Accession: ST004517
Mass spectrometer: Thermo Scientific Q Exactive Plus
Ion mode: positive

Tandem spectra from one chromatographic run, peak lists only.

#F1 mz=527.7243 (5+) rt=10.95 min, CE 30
**dominant, 25-100%** 199.1255,221.1388,243.1517,265.1646
**intermediate, 5-25%** 190.1201,199.6275,221.6402,229.6526,243.6533,251.6648,273.6783,283.1755,309.1916,327.2025,331.0822,353.2177,371.2271,415.2540,459.2816,503.3074,591.3616,635.3903

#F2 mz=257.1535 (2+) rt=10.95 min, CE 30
**dominant, 25-100%** 60.0814,69.0704,81.0702,85.0287,88.0394,95.0856,147.5888,154.5966,162.1129
**intermediate, 5-25%** 55.0549,67.0548,83.0858,105.0700,107.0493,109.1013,133.0649,144.1020,145.0644,161.6044,168.6122,175.6204,231.1348

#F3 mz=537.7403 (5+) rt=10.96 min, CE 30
**dominant, 25-100%** 199.1253,221.1387,229.6522,243.1519,265.1649,319.2433,337.2528,483.3229,484.3259,501.3334,519.3437,520.3469
**intermediate, 5-25%** 221.6398,251.6651,256.1648,273.6769,283.1751,285.5158,295.6924,309.1918,338.2567,502.3376

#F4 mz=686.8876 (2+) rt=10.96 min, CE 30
**dominant, 25-100%** 110.0363,133.0859,193.0496,237.0760,281.1024
**intermediate, 5-25%** 149.0234,177.1121,221.1388,238.0788,325.1290,369.1544,1136.7012
**minor, 0-5%** 103.0393,117.0909,124.0809,131.0710,175.0966,199.1251,207.6393,229.6515,243.1514,251.6651

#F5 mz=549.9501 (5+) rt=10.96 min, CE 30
**dominant, 25-100%** 199.1254,221.1387,229.6519,243.1517,251.6649,265.1649,543.3412
**intermediate, 5-25%** 207.6386,270.8397,273.6782,283.1756,285.5152,295.6917,300.1919,309.1911,314.8669,317.7047,339.7175,353.2173,543.1395,543.5414,635.3919

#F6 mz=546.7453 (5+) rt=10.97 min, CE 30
**dominant, 25-100%** 199.1255,221.1387,229.6522,243.1517,251.6651,265.1652
**intermediate, 5-25%** 199.6271,207.6387,221.6405,243.6520,270.8403,273.6779,283.1751,285.5159,295.6919,300.1909,305.8656,309.1912,317.7047,320.5430,327.2017,353.2183

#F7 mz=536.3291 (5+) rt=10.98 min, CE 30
**dominant, 25-100%** 199.1254,221.1386,243.1517,265.1647,337.2530,483.3233
**intermediate, 5-25%** 190.1202,199.6271,207.6384,221.6400,229.6520,243.6515,251.6650,283.1755,309.1915,327.2009,353.2171,371.2283,415.2525,459.2820,501.3329,519.3441

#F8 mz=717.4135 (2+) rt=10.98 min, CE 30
**dominant, 25-100%** 133.0859,193.0496,237.0759,717.4146
**intermediate, 5-25%** 110.0363,149.0235,177.1122,238.0792,281.1021,369.1546,708.9009,709.4024,1180.7255
**minor, 0-5%** 117.0910,194.0530,221.1386,229.6520,251.6650,325.1282,699.8963,700.3978,1181.7297

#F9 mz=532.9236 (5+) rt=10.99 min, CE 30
**dominant, 25-100%** 199.1253,221.1387,243.1518
**intermediate, 5-25%** 190.1196,197.6258,199.6272,207.0654,219.1225,221.6404,222.1419,229.6525,237.0762,243.6534,265.1652,283.1759,309.1896,327.2022,353.2171,371.2263,415.2552,459.2779,547.3345

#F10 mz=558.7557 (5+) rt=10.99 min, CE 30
**dominant, 25-100%** 199.1254,221.1387,229.6522,243.1519,251.6649,265.1650,552.1463,552.3475,555.5530,555.7515
**intermediate, 5-25%** 199.6271,207.6392,273.6788,283.1751,285.5163,295.6915,309.1909,317.7045,551.9459,552.5456,555.3528,635.3896

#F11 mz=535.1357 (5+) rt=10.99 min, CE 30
**dominant, 25-100%** 199.1254,221.1387,243.1517,265.1647
**intermediate, 5-25%** 190.1196,205.1072,221.6399,229.6520,243.6509,251.6649,265.6625,273.6780,283.1751,300.1907,309.1916,327.2024,528.5275,531.5797,531.8322,635.3901,679.4150,723.4401

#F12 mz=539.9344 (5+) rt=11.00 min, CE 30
**dominant, 25-100%** 199.1255,221.1389,243.1516,265.1642
**intermediate, 5-25%** 190.1205,199.6272,207.6390,219.1227,229.6523,243.6533,251.6644,270.8415,273.6781,283.1754,285.5153,295.6916,309.1917,327.2019,353.2181,371.2292,415.2560,591.3593

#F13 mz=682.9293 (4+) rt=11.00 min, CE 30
**dominant, 25-100%** 199.1252,221.1386,229.6519,243.1518,251.6649,273.6784,678.6697,678.9252,679.1756,679.4218
**intermediate, 5-25%** 205.1080,207.6385,221.6389,237.0759,243.6519,265.1655,283.1752,285.5165,300.1906,314.8670,678.4053,682.9315

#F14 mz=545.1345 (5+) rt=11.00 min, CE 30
**dominant, 25-100%** 199.1253,221.1388,243.1516,265.1645
**intermediate, 5-25%** 190.1200,199.6273,207.6391,219.1228,221.6399,229.6520,243.6535,251.6644,273.6779,283.1753,285.5154,309.1911,327.2015,353.2149,371.2279,415.2573,459.2823,547.3339

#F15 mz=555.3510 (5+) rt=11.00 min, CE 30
**dominant, 25-100%** 199.1254,221.1387,229.6518,243.1516,251.6652,265.1648
**intermediate, 5-25%** 199.6268,207.6393,221.6408,243.6538,270.8406,273.6782,283.1753,285.5154,295.6914,300.1909,309.1905,314.8665,317.7052,327.2014,353.2180,635.3913

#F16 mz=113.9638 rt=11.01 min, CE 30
**dominant, 25-100%** 55.0270,81.0310,99.8543,107.0316

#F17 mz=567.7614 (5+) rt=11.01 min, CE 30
**dominant, 25-100%** 199.1255,221.1387,229.6521,243.1515,251.6651,265.1647,560.9517,561.1527,564.3578,564.5562
**intermediate, 5-25%** 207.6387,273.6781,283.1749,285.5172,295.6914,300.1911,305.8678,314.8669,317.7046,560.7531,561.3548,679.4192

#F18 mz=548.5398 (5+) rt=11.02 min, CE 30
**dominant, 25-100%** 199.1253,221.1388,229.6521,243.1516,265.1647
**intermediate, 5-25%** 190.1198,193.0500,199.6266,207.6389,221.6400,237.0761,243.6520,251.6649,256.1641,270.8400,273.6789,283.1752,285.5147,295.6918,309.1909,327.2022,353.2179

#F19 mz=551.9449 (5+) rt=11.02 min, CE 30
**dominant, 25-100%** 199.1254,221.1388,229.6523,243.1520,251.6649,265.1646
**intermediate, 5-25%** 190.1200,199.6272,207.0658,207.6392,221.6403,270.8400,273.6788,283.1757,285.5165,309.1904,327.2020,353.2180,545.9354,546.1361,549.3434,549.5412

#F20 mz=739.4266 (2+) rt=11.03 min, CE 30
**dominant, 25-100%** 133.0859,193.0496,237.0760,739.4275
**intermediate, 5-25%** 110.0363,149.0235,177.1121,238.0794,281.1021,325.1282,369.1552,730.9144,731.4157,1224.7526
**minor, 0-5%** 102.0676,117.0911,194.0531,221.1386,229.6520,251.6650,721.9109,722.4084

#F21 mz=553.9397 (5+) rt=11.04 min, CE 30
**dominant, 25-100%** 199.1254,221.1387,243.1517,265.1650
**intermediate, 5-25%** 190.1200,199.6276,207.6394,221.6404,229.6524,243.6538,251.6643,256.1636,270.8412,283.1752,285.5166,309.1918,327.2024,353.2164,371.2287,415.2549,459.2783,723.4402

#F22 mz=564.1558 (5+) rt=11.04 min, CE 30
**dominant, 25-100%** 199.1254,221.1386,229.6519,243.1521,251.6647,265.1651,285.5162
**intermediate, 5-25%** 199.6266,221.6398,256.1655,270.8406,273.6783,283.1753,291.1911,295.6918,300.1916,309.1900,317.7059,339.7174,353.2183,547.3360,560.9476

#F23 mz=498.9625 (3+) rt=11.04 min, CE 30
**dominant, 25-100%** 133.0859,149.0235,193.0496,237.0760
**intermediate, 5-25%** 110.0363,177.1122,194.0530,221.1385,238.0794,281.1024,612.8791,643.4070,739.4274,739.9291
**minor, 0-5%** 124.0807,199.1253,251.6651,369.1559,613.3804,621.3956,634.8947,643.9078

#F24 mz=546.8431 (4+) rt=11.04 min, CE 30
**dominant, 25-100%** 177.1122,199.1254,221.1386
**intermediate, 5-25%** 155.0991,175.0970,205.1075,221.6392,229.6521,243.1521,243.6505,251.6650,265.1646,265.6625,273.6784,283.1754,287.6760,542.5867,542.8377,543.0880,635.3878,679.4173,723.4445

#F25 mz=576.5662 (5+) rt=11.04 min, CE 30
**dominant, 25-100%** 199.1256,221.1390,229.6521,243.1518,251.6651,265.1652,273.6786,569.7582,569.9575,573.1627
**intermediate, 5-25%** 207.6390,221.6405,283.1753,285.5160,300.1916,317.7048,320.5433,339.7170,353.2168,569.5577,572.9631,573.3618

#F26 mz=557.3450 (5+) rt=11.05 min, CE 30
**dominant, 25-100%** 199.1255,221.1388,229.6521,243.1517,265.1653
**intermediate, 5-25%** 199.6270,207.6392,221.6396,243.6527,251.6653,270.8401,273.6776,283.1750,285.5158,300.1919,309.1920,327.2021,503.3050,553.5932,553.8457,664.4134,723.4459

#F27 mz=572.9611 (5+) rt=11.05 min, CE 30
**dominant, 25-100%** 199.1255,221.1389,229.6521,243.1518,251.6651,265.1650
**intermediate, 5-25%** 199.6270,207.6388,221.6409,270.8398,273.6779,283.1752,285.5164,295.6911,300.1928,305.8667,309.1916,314.8662,317.7055,353.2174,569.9554,679.4205

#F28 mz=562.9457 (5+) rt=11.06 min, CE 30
**dominant, 25-100%** 199.1253,221.1386,243.1518,265.1647
**intermediate, 5-25%** 199.6272,207.6390,219.1229,221.6405,229.6522,237.0761,239.1494,243.6535,251.6645,256.1660,273.6779,283.1752,287.1767,309.1911,327.2018,353.2180,371.2276,415.2539

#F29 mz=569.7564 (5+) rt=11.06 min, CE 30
**dominant, 25-100%** 199.1254,221.1388,229.6519,243.1516,265.1649
**intermediate, 5-25%** 199.6274,207.6387,221.6405,243.6536,251.6641,270.8408,273.6776,283.1749,285.5159,295.6918,300.1900,309.1913,317.7043,327.2011,353.2172,566.9584,567.1564

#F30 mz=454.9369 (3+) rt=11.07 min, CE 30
**dominant, 25-100%** 110.0363,133.0859
**intermediate, 5-25%** 110.5379,149.0235,154.0628,176.0756,177.1121,193.0496,198.0893,221.1385,237.0761,251.1200,273.1339,281.1019,295.1465,317.1600,325.1282,369.1546,413.1817
**minor, 0-5%** 97.4247,102.0678,229.1066
